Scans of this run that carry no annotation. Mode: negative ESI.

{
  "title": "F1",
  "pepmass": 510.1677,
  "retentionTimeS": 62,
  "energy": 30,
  "MZ": [112.015, 124.041, 156.065, 185.042, 210.041, 274.191],
  "relInt": [5, 12, 100, 7, 4, 4]
}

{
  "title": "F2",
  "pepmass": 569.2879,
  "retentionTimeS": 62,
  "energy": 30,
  "MZ": [78.918, 80.918, 112.039, 161.043, 227.024, 229.201, 253.090, 273.183, 569.295],
  "relInt": [5, 6, 5, 6, 5, 28, 100, 48, 8]
}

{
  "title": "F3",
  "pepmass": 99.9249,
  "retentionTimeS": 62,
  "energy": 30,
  "MZ": [45.003, 72.995, 99.923],
  "relInt": [17, 100, 49]
}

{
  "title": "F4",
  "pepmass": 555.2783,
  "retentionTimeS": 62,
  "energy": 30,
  "MZ": [347.258, 555.283],
  "relInt": [2, 100]
}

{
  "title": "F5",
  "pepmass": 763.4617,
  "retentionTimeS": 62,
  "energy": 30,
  "MZ": [763.467],
  "relInt": [100]
}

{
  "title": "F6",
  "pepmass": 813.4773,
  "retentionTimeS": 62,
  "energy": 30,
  "MZ": [717.529, 739.528, 752.539, 753.569, 763.466, 763.503, 813.484],
  "relInt": [1, 2, 1, 1, 27, 1, 100]
}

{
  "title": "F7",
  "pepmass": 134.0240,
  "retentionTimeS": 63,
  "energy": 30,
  "MZ": [105.025, 116.016, 134.027],
  "relInt": [100, 7, 30]
}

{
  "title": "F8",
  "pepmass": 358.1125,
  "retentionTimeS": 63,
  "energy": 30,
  "MZ": [125.061, 169.050],
  "relInt": [14, 100]
}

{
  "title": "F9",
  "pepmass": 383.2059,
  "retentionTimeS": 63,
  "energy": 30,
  "MZ": [59.015, 69.033, 81.035, 83.050, 85.030, 93.033, 95.050, 97.030, 97.066, 98.039, 99.046, 99.080, 107.052, 111.047, 121.067, 135.080, 137.060, 139.075, 141.090, 169.049, 347.258, 365.269],
  "relInt": [12, 7, 13, 7, 8, 9, 26, 67, 8, 10, 10, 14, 15, 8, 14, 9, 64, 9, 11, 22, 100, 9]
}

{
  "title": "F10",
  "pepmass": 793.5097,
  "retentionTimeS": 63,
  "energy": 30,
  "MZ": [793.438, 793.512, 793.688],
  "relInt": [1, 100, 1]
}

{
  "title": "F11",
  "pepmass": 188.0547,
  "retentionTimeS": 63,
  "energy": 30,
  "MZ": [59.011, 79.956, 109.014, 144.979, 172.977, 173.002],
  "relInt": [5, 44, 44, 7, 100, 12]
}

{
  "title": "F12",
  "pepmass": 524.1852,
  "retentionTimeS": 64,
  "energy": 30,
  "MZ": [124.041, 156.065, 250.068, 331.260, 335.220, 524.191],
  "relInt": [13, 100, 8, 5, 6, 5]
}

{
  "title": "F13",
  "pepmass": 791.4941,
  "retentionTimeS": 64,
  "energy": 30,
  "MZ": [717.521, 791.495],
  "relInt": [1, 100]
}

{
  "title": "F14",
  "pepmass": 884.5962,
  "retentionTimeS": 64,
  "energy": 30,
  "MZ": [117.019, 273.255, 303.226, 405.280, 681.456, 681.476, 681.507, 707.502, 708.501, 708.537, 751.551, 751.576, 752.561, 766.568, 766.602, 791.488, 791.500, 884.594],
  "relInt": [12, 3, 9, 5, 7, 5, 4, 67, 51, 8, 54, 9, 9, 100, 5, 39, 13, 28]
}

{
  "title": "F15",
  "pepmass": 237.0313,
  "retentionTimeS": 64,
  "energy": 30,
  "MZ": [41.005, 59.012, 66.000, 79.960, 80.962, 97.028, 112.040, 119.025, 157.078, 157.096],
  "relInt": [5, 16, 100, 11, 4, 8, 15, 5, 4, 7]
}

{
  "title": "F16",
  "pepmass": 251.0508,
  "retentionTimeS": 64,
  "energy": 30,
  "MZ": [61.989],
  "relInt": [100]
}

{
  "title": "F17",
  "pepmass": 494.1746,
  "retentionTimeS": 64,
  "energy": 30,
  "MZ": [126.055, 180.035, 184.056, 248.068, 250.076, 317.111, 405.289],
  "relInt": [100, 6, 4, 5, 5, 6, 7]
}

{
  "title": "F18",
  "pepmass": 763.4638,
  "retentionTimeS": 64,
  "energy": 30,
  "MZ": [763.465],
  "relInt": [100]
}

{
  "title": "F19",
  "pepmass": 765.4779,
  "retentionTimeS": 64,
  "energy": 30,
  "MZ": [763.466, 765.481],
  "relInt": [1, 100]
}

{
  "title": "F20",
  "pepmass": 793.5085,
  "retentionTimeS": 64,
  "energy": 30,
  "MZ": [765.477, 790.979, 793.511],
  "relInt": [9, 1, 100]
}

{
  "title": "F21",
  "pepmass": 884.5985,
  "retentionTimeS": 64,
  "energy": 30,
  "MZ": [89.026, 116.928, 117.018, 303.221, 558.335, 681.476, 707.503, 708.504, 751.552, 752.545, 766.554, 766.580, 793.470, 793.513, 884.603],
  "relInt": [7, 5, 11, 11, 9, 14, 86, 100, 49, 22, 53, 72, 5, 60, 29]
}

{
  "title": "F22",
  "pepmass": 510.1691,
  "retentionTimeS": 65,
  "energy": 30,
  "MZ": [112.016, 124.040, 156.065, 185.045, 210.044],
  "relInt": [6, 9, 100, 5, 6]
}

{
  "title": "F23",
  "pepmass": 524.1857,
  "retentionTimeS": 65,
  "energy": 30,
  "MZ": [124.040, 156.065, 250.069, 331.260, 335.218],
  "relInt": [17, 100, 11, 7, 9]
}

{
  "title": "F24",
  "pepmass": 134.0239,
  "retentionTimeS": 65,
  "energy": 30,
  "MZ": [105.023, 134.022],
  "relInt": [30, 100]
}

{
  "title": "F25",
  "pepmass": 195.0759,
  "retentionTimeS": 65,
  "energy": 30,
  "MZ": [41.999, 44.999, 45.001, 52.018, 80.963, 96.959, 122.022, 167.072],
  "relInt": [16, 40, 16, 17, 43, 89, 100, 78]
}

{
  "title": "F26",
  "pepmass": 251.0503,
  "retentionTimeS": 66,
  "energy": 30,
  "MZ": [61.989],
  "relInt": [100]
}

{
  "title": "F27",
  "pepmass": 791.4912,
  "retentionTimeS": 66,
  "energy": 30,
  "MZ": [791.500, 791.547, 791.598],
  "relInt": [100, 2, 1]
}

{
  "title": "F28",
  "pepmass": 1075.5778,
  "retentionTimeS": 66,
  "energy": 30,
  "MZ": [89.023, 117.019, 301.214, 397.135, 655.312, 655.345, 681.331, 699.347, 791.483, 791.502, 957.562, 957.593, 1075.579],
  "relInt": [2, 24, 2, 3, 2, 3, 5, 2, 6, 18, 13, 2, 100]
}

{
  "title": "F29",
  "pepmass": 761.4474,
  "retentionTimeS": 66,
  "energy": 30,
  "MZ": [156.064, 226.072, 562.320, 734.512, 761.448],
  "relInt": [1, 1, 4, 2, 100]
}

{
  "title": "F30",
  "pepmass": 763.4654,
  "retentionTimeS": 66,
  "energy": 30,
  "MZ": [763.467],
  "relInt": [100]
}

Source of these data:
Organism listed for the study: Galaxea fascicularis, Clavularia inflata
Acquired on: ABI Sciex 6600 TripleTOF
Preparation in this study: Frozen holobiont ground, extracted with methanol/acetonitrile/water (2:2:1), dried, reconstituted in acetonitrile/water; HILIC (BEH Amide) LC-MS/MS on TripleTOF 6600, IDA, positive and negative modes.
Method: HILIC, negative mode
Material: whole coral holobiont
Treatment: control (27 °C)
Time: 72 h
Sample: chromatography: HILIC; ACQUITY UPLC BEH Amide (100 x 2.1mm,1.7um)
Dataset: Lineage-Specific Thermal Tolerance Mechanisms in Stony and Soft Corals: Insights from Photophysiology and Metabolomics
